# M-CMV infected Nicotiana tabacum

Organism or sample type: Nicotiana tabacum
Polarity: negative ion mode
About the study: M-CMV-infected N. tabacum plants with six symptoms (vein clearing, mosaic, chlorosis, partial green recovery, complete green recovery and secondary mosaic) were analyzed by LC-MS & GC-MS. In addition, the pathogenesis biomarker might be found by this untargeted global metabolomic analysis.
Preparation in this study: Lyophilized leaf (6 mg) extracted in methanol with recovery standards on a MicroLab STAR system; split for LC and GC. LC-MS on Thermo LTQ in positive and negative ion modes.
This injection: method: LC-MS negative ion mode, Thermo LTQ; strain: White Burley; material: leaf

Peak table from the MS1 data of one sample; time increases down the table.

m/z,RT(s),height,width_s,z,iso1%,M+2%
240.1,98,5.8e2,3,-,-,-
393.0,98,5.4e2,6,-,-,-
263.1,98,2.0e3,2,-,-,-
229.1,98,1.1e3,4,-,-,-
337.2,98,9.6e2,3,-,-,-
110.1,98,5.9e2,10,-,-,-
424.2,99,7.0e2,3,-,-,-
356.2,99,1.0e3,4,-,-,-
357.1,100,3.3e3,3,1,24,-
309.0,100,4.4e3,2,1,16,-
154.1,100,1.4e3,3,-,-,-
228.2,100,1.1e3,3,-,-,-
377.1,100,1.1e3,2,-,-,-
267.1,100,1.1e3,3,-,-,-
391.1,100,6.5e2,4,-,-,-
319.6,100,5.2e2,7,-,-,-
266.0,101,1.4e3,3,-,-,-
492.9,101,5.2e2,3,-,-,-
301.0,102,2.6e3,2,-,-,-
96.2,102,1.7e3,5,-,-,-
236.2,102,1.1e3,5,-,-,-
452.2,102,8.4e2,3,-,-,-
304.2,102,7.9e2,3,-,-,-
369.1,102,2.8e3,2,1,27,14
433.2,102,8.1e2,2,-,-,-
361.2,102,7.7e2,2,-,-,-
384.1,102,7.1e2,5,-,-,-
571.2,102,6.0e2,3,-,-,-
251.1,103,2.6e3,3,-,-,-
367.1,103,1.0e3,3,-,-,-
272.2,103,5.5e2,5,-,-,-
530.2,103,5.4e2,3,-,-,-
355.0,103,3.0e3,2,-,-,-
393.2,103,1.6e3,2,1,26,-
419.2,103,1.2e3,2,-,-,-
252.1,103,9.6e2,3,-,-,-
352.1,103,9.6e2,3,-,-,-
368.2,103,7.0e2,5,-,-,-
311.2,103,6.6e2,7,-,-,-
201.1,104,2.0e3,3,-,-,-
190.3,104,1.1e3,8,-,-,-
246.0,104,8.5e2,3,-,-,-
488.4,104,5.4e2,3,-,-,-
666.3,104,1.0e3,3,1,44,-
351.2,104,9.8e2,5,-,-,-
333.1,104,9.0e2,2,-,-,-
314.9,104,8.8e2,3,-,-,-
230.9,105,4.8e3,2,-,-,-
301.1,105,2.8e3,2,1,23,-
217.1,105,1.9e3,3,-,-,-
293.1,105,1.8e3,3,-,-,-
429.2,105,1.2e3,2,-,-,-
372.1,105,3.0e3,3,-,-,-
111.2,105,2.4e3,15,-,-,-
657.2,105,9.1e2,2,-,-,-
132.3,106,3.7e3,10,-,-,-
178.2,106,2.7e3,2,-,-,-
403.2,106,1.1e3,4,1,43,-
383.2,106,8.3e2,4,-,-,-
425.2,106,5.4e2,3,-,-,-
515.2,106,5.2e2,3,-,-,-
385.1,106,2.7e3,3,1,21,11
258.2,106,8.9e2,5,-,-,-
290.1,106,7.1e2,4,-,-,-
379.2,106,6.8e2,5,-,-,-
402.2,106,5.3e2,16,-,-,-
406.7,106,5.1e2,6,-,-,-
343.1,107,2.1e3,2,-,-,-
447.2,107,1.5e3,3,-,-,-
326.1,107,8.8e2,4,-,-,-
421.1,108,7.3e2,2,-,-,-
398.2,108,6.3e2,3,-,-,-
282.3,108,5.7e2,11,-,-,-
369.2,108,5.6e2,3,-,-,-
317.3,108,1.8e3,4,-,-,-
287.1,108,1.7e3,2,-,-,-
262.4,108,1.3e3,2,-,-,-
314.2,108,9.3e2,3,-,-,-
285.2,108,8.3e2,10,-,-,-
361.1,108,7.9e2,5,-,-,-
370.0,108,7.2e2,4,-,-,-
347.2,108,6.0e2,4,-,-,-
362.5,108,5.4e2,4,-,-,-
291.1,109,7.1e2,3,-,-,-
403.1,110,1.0e3,2,-,-,-
429.2,110,6.4e2,3,-,-,-
387.1,111,9.3e2,3,-,-,-
381.2,111,1.2e3,2,-,-,-
377.1,112,7.2e2,3,-,-,-
232.1,112,2.3e3,5,-,-,-
155.0,112,2.1e3,4,-,-,-
311.2,112,2.0e3,3,1,25,-
329.1,112,9.7e2,4,-,-,-
295.2,112,6.5e2,3,-,-,-
509.1,113,3.0e3,2,1,27,11
361.2,113,7.1e2,2,-,-,-
433.2,113,2.3e3,3,1,29,-
405.2,113,8.9e2,2,1,43,-
304.0,113,8.2e2,3,-,-,-
302.8,113,5.2e2,3,-,-,-
345.2,114,1.3e3,4,-,-,-
342.2,115,3.1e3,1,-,-,-
230.0,115,2.4e3,2,-,-,-
385.3,115,1.9e3,2,-,-,-
452.1,115,1.9e3,2,1,24,-
384.1,115,1.6e3,4,-,-,-
315.2,115,1.6e3,2,1,25,-
382.2,115,1.4e3,3,-,-,-
242.1,115,1.3e3,4,-,-,-
451.2,115,9.6e2,2,-,-,-
538.5,115,8.5e2,2,-,-,-
274.1,115,7.4e2,2,-,-,-
346.2,115,6.9e2,3,-,-,-
365.3,115,6.4e2,2,-,-,-
540.4,115,6.2e2,2,-,-,-
246.1,115,6.1e2,3,-,-,-
296.2,115,6.0e2,3,-,-,-
341.3,115,5.8e2,4,-,-,-
307.2,115,4.3e3,2,1,23,-
256.1,115,3.5e3,2,1,27,-
231.1,115,2.4e3,2,-,-,-
229.1,115,2.3e3,2,-,-,-
244.1,115,1.9e3,2,-,-,-
358.2,115,1.9e3,3,-,-,-
243.1,115,1.8e3,4,-,-,-
218.0,115,1.8e3,2,-,-,-
240.1,115,1.7e3,2,-,-,-
343.2,115,1.3e3,2,-,-,-
383.2,115,1.3e3,2,-,-,-
228.0,115,1.3e3,3,-,-,-
352.1,115,1.2e3,3,-,-,-
217.0,115,1.2e3,2,-,-,-
359.2,115,1.2e3,2,1,29,-
289.1,115,1.1e3,2,-,-,-
245.1,115,1.1e3,4,-,-,-
344.2,115,9.9e2,2,-,-,-
216.0,115,9.8e2,2,-,-,-
259.2,115,9.6e2,5,-,-,-
539.4,115,7.4e2,1,-,-,-
400.2,115,7.0e2,4,-,-,-
537.4,115,6.2e2,3,-,-,-
362.3,115,5.5e2,2,-,-,-
90.2,116,3.4e3,24,-,-,-
233.1,116,1.4e3,2,-,-,-
261.1,116,7.3e2,3,-,-,-
353.1,116,3.5e3,2,1,25,-
270.2,116,3.3e3,2,-,-,-
306.2,116,5.3e2,8,-,-,-
403.2,117,1.9e3,3,1,34,-
236.1,117,1.6e3,3,-,-,-
224.0,117,7.4e2,5,-,-,-
222.1,117,2.3e3,3,-,-,-
247.1,117,1.3e3,3,-,-,-
236.9,117,1.2e3,3,-,-,-
369.1,117,1.1e3,2,-,-,-
248.1,117,9.6e2,3,-,-,-
551.2,117,9.0e2,5,-,-,-
208.0,117,8.9e2,3,-,-,-
326.2,117,7.8e2,4,-,-,-
258.2,118,1.2e3,6,-,-,-
544.2,118,1.1e3,2,-,-,-
424.1,118,9.6e2,4,-,-,-
515.2,118,1.6e3,4,1,41,-
419.2,118,1.1e3,3,-,-,-
327.2,119,2.8e3,3,1,30,-
265.1,119,2.3e3,4,-,-,-
111.2,119,2.0e3,9,-,-,-
335.2,119,1.0e3,3,-,-,-
160.2,119,7.7e2,8,-,-,-
386.2,119,6.3e2,9,-,-,-
331.1,119,1.3e3,2,-,-,-
266.2,119,1.2e3,3,-,-,-
365.2,119,1.0e3,3,-,-,-
447.1,119,5.2e2,3,-,-,-
504.3,120,1.8e3,3,-,-,-
329.1,120,1.3e3,3,-,-,-
399.2,120,1.1e3,2,-,-,-
278.1,120,1.6e3,2,-,-,-
431.3,120,1.0e3,2,1,43,-
374.1,120,5.3e2,5,-,-,-
241.1,121,1.7e3,5,-,-,-
401.2,121,1.2e3,3,-,-,-
96.1,121,8.8e2,4,-,-,-
398.2,121,6.8e2,3,-,-,-
506.3,121,6.7e2,3,1,30,-
324.1,121,2.2e3,2,1,34,-
481.2,121,1.4e3,3,1,42,-
275.0,121,8.8e2,3,-,-,-
415.4,121,5.3e2,3,-,-,-
436.3,122,2.4e3,2,1,29,-
403.3,122,1.6e3,2,-,-,-
345.1,122,1.3e3,3,1,36,-
592.1,122,1.1e3,3,-,-,-
251.2,122,1.3e3,5,-,-,-
586.4,122,6.3e2,2,-,-,-
445.2,122,6.2e2,4,-,-,-
511.2,122,5.5e2,3,1,52,-
252.2,123,1.0e3,3,-,-,-
236.1,123,7.7e2,5,-,-,-
236.6,123,1.4e3,6,-,-,-
295.1,123,7.0e2,4,-,-,-
287.2,123,6.6e2,10,-,-,-
463.0,123,5.5e2,4,1,46,-
504.3,124,2.0e3,3,1,40,-
382.2,124,1.9e3,2,-,-,-
453.9,124,1.7e3,2,-,-,-
294.2,124,1.6e3,4,-,-,-
234.1,124,9.9e2,3,-,-,-
319.4,124,9.5e2,5,-,-,-
407.2,124,9.3e2,3,-,-,-
409.2,124,6.9e2,3,-,-,-
292.1,124,5.4e2,3,-,-,-
353.2,124,1.7e3,3,-,-,-
449.2,124,1.5e3,2,1,28,-
410.2,124,9.3e2,4,-,-,-
156.1,124,9.1e2,4,-,-,-
224.2,124,8.3e2,3,-,-,-
499.3,125,7.2e2,3,-,-,-
132.2,125,2.3e3,21,-,-,-
411.2,125,1.3e3,2,1,30,30
338.2,126,6.6e2,5,-,-,-
339.1,126,5.7e2,3,-,-,-
544.0,126,1.4e3,2,1,41,-
314.7,126,7.2e2,2,-,-,-
592.2,127,3.0e3,3,1,26,12
182.0,127,2.9e3,3,-,-,-
289.2,127,2.4e3,2,-,-,-
295.6,127,1.7e3,2,-,-,-
337.2,127,1.2e3,3,-,-,-
317.0,127,5.5e2,9,-,-,-
401.2,128,1.0e3,3,1,41,-
595.3,128,7.7e2,2,1,32,-
509.1,129,1.3e3,1,1,32,24
349.2,129,7.7e2,3,-,-,-
471.0,129,5.8e2,6,-,-,-
529.2,129,4.4e3,1,1,22,9
272.2,129,1.7e3,2,-,-,-
293.2,129,9.9e2,3,-,-,-
288.2,129,7.1e2,3,-,-,-
670.5,129,5.5e2,3,-,-,-
664.4,130,5.1e3,3,1,44,22
258.1,130,3.2e3,2,-,-,-
253.3,130,3.1e3,3,-,-,-
292.1,130,2.8e3,3,-,-,-
331.1,130,2.4e3,2,1,18,28
248.1,130,2.3e3,3,-,-,-
302.1,130,2.2e3,2,1,20,14
231.1,130,2.0e3,4,-,-,-
859.4,130,1.7e3,2,1,44,-
259.1,130,1.3e3,3,-,-,-
266.1,130,1.3e3,3,-,-,-
446.3,130,1.1e3,3,1,47,-
881.5,130,9.3e2,3,-,-,-
395.2,130,8.3e2,3,-,-,-
472.3,130,8.1e2,3,1,46,-
540.2,130,8.0e2,2,-,-,-
280.1,130,7.2e2,4,-,-,-
514.4,130,6.8e2,2,-,-,-
263.2,130,6.4e2,5,-,-,-
375.5,130,6.2e2,3,-,-,-
307.3,130,5.6e2,4,-,-,-
500.2,130,5.1e2,2,1,44,-
627.2,130,4.4e3,2,-,-,-
201.2,130,3.7e3,2,1,22,-
414.4,130,3.0e3,2,-,-,-
222.1,130,2.1e3,3,-,-,-
244.1,130,1.7e3,2,-,-,-
663.5,130,1.7e3,2,-,-,-
230.1,130,1.6e3,3,-,-,-
879.4,130,1.4e3,2,-,-,-
321.3,130,1.4e3,3,-,-,-
252.4,130,1.4e3,2,-,-,-
246.1,130,1.3e3,4,-,-,-
262.2,130,1.2e3,3,-,-,-
382.1,130,1.2e3,2,-,-,-
856.2,130,1.1e3,4,-,-,-
858.5,130,1.0e3,1,-,-,-
240.1,130,9.9e2,2,-,-,-
308.1,130,9.2e2,3,-,-,-
369.3,130,9.0e2,4,-,-,-
291.2,130,7.8e2,4,-,-,-
384.2,130,7.6e2,3,-,-,-
160.2,130,7.1e2,7,-,-,-
383.4,130,6.4e2,4,-,-,-
578.2,130,6.3e2,3,-,-,-
472.0,130,6.2e2,2,-,-,-
855.3,130,5.5e2,4,-,-,-
438.2,131,3.4e3,2,-,-,-
454.3,131,2.0e3,3,-,-,-
251.1,131,1.3e3,3,-,-,-
271.2,131,1.2e3,3,-,-,-
646.4,131,1.1e3,3,-,-,-
453.4,131,1.0e3,2,-,-,-
264.2,131,1.0e3,5,-,-,-
624.2,131,8.0e2,2,-,-,-
896.5,131,6.3e2,2,1,44,-
481.3,131,6.3e2,4,-,-,-
739.2,131,5.7e2,3,-,-,-
479.2,131,5.2e2,5,-,-,-
396.3,131,1.7e3,2,1,23,-
412.1,131,1.2e3,2,-,-,-
413.2,131,7.7e2,3,-,-,-
220.2,131,7.4e2,2,-,-,-
156.3,131,6.5e2,10,-,-,-
643.6,131,5.7e2,4,-,-,-
452.2,131,5.6e2,6,-,-,-
894.9,131,5.4e2,4,-,-,-
314.3,131,5.3e2,4,-,-,-
451.3,132,1.0e3,3,-,-,-
335.2,132,9.2e2,2,-,-,-
311.2,132,7.0e2,12,-,-,-
334.4,132,6.4e2,3,-,-,-
245.1,132,3.8e3,2,-,-,-
386.3,132,2.6e3,2,1,27,-
373.2,132,1.0e3,4,-,-,-
290.1,132,7.6e2,3,-,-,-
200.3,132,6.1e2,4,-,-,-
485.3,132,5.7e2,3,-,-,-
423.3,133,2.1e3,6,-,-,-
612.0,133,7.6e2,3,1,59,-
486.2,133,6.4e2,3,-,-,-
423.1,133,1.9e3,3,-,-,-
357.1,133,8.3e2,3,-,-,-
247.2,134,2.5e3,2,-,-,-
339.3,134,6.6e2,4,-,-,-
111.2,134,2.4e3,5,-,-,-
411.2,134,8.9e2,2,-,-,-
365.2,135,5.4e2,5,-,-,-
144.2,135,2.0e3,25,-,-,-
268.0,135,1.7e3,2,-,-,-
389.1,135,9.5e2,6,-,-,-
286.3,135,6.7e2,3,-,-,-
361.1,135,5.7e2,3,-,-,-
351.1,136,3.9e3,3,1,21,-
417.2,136,1.8e3,3,-,-,-
389.3,136,7.6e2,6,-,-,-
263.1,136,7.4e2,3,-,-,-
238.1,136,7.3e2,3,-,-,-
400.8,136,5.1e2,4,-,-,-
315.1,137,1.0e3,3,-,-,-
461.3,137,9.8e2,3,-,-,-
270.1,137,8.5e2,2,-,-,-
350.1,137,3.7e3,3,-,-,-
390.1,137,3.0e3,2,1,37,-
431.2,137,2.4e3,2,1,23,19
407.2,137,2.1e3,2,1,32,20
414.2,137,1.6e3,2,-,-,-
218.1,137,1.5e3,3,-,-,-
406.2,137,1.0e3,3,-,-,-
404.2,137,8.1e2,3,-,-,-
398.9,137,7.6e2,4,-,-,-
759.2,137,7.3e2,2,1,43,-
429.3,137,7.2e2,3,-,-,-
706.8,137,5.4e2,5,-,-,-
336.3,138,1.6e3,2,-,-,-
415.2,138,1.1e3,3,-,-,-
388.3,138,1.1e3,2,-,-,-
453.0,138,1.1e3,3,-,-,-
705.7,138,6.6e2,5,-,-,-
403.3,138,5.5e2,7,-,-,-
385.1,138,1.8e3,4,-,-,-
321.1,138,1.4e3,2,-,-,-
215.2,138,1.1e3,3,-,-,-
430.3,138,8.1e2,3,-,-,-
196.2,138,7.8e2,4,-,-,-
347.1,138,6.3e2,5,-,-,-
330.2,138,5.7e2,8,-,-,-
455.2,139,1.6e3,2,1,40,-
343.2,139,7.3e2,4,-,-,-
448.2,139,6.3e2,5,-,-,-
424.2,139,6.3e2,3,-,-,-
236.1,139,5.8e2,8,-,-,-
454.4,139,5.4e2,4,-,-,-
393.2,139,1.2e3,2,-,-,-
295.3,139,8.9e2,3,-,-,-
784.2,140,2.3e3,2,-,-,-
289.2,140,1.1e3,2,-,-,-
361.2,140,7.2e2,3,-,-,-
375.2,140,7.2e2,3,-,-,-
333.2,140,5.4e2,8,1,35,-
417.3,141,2.1e3,2,1,28,-
265.0,141,2.0e3,2,-,-,-
349.1,141,1.2e3,2,-,-,-
190.2,141,7.0e2,43,-,-,-
462.2,141,5.7e2,4,-,-,-
345.1,141,9.0e2,7,-,-,-
529.8,141,6.2e2,6,-,-,-
160.3,142,1.5e3,11,-,-,-
222.4,142,1.2e3,3,-,-,-
458.3,142,9.8e2,2,-,-,-
450.1,142,3.3e3,3,1,38,-
548.1,142,1.4e3,3,1,23,-
589.1,142,9.1e2,3,-,-,-
377.2,143,9.3e2,3,-,-,-
413.1,143,5.3e2,4,-,-,-
471.2,143,1.3e3,2,-,-,-
356.3,143,9.3e2,3,-,-,-
366.4,143,6.7e2,5,-,-,-
405.2,143,6.4e2,4,-,-,-
619.8,143,5.3e2,3,-,-,-
